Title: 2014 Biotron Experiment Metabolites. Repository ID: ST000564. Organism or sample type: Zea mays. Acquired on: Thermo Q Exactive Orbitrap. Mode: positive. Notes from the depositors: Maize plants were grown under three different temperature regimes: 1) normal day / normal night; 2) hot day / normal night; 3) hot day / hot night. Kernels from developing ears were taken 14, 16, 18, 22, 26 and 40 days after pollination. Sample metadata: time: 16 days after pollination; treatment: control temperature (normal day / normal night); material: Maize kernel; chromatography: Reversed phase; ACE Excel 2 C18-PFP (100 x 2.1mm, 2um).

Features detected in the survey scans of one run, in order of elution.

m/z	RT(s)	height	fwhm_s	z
284.0794	51	3.6e5	2	-
411.0896	51	3.2e5	3	-
100.0399	51	3.1e5	69	-
120.9813	51	2.5e5	3	-
148.9759	51	2.0e5	3	-
139.9823	51	1.8e5	4	-
192.0553	51	1.6e5	2	-
206.9457	51	1.6e5	1	-
125.0965	51	1.5e5	55	-
224.0766	51	1.4e5	4	-
279.1187	51	1.4e5	3	-
407.0661	51	1.3e5	4	-
126.9986	51	1.2e5	2	-
155.1067	51	1.1e5	3	-
243.0455	51	1.0e5	2	-
139.5312	51	1.4e6	4	-
140.5391	51	4.7e5	3	-
265.0227	51	4.1e5	3	-
196.5469	51	3.1e5	3	-
105.0682	51	2.7e5	2	-
131.5338	51	2.4e5	1	-
125.0601	51	1.6e5	4	-
129.0314	51	1.5e5	3	-
447.1016	51	1.2e5	5	-
258.0762	51	1.1e5	3	-
416.1762	52	8.0e5	2	-
283.0186	52	7.1e5	7	-
290.0755	52	6.6e5	5	2
141.9588	52	4.8e5	4	-
267.0734	52	4.0e5	3	-
280.9953	52	3.3e5	3	-
323.0737	52	2.7e5	2	-
285.1189	52	2.3e5	2	-
261.0007	52	2.1e5	2	-
70.0133	52	1.9e5	1	-
225.0349	52	1.7e5	3	-
445.0874	52	1.5e5	3	-
267.0389	52	1.2e5	2	-
200.0325	52	1.1e5	2	-
166.0862	52	1.2e6	2	1
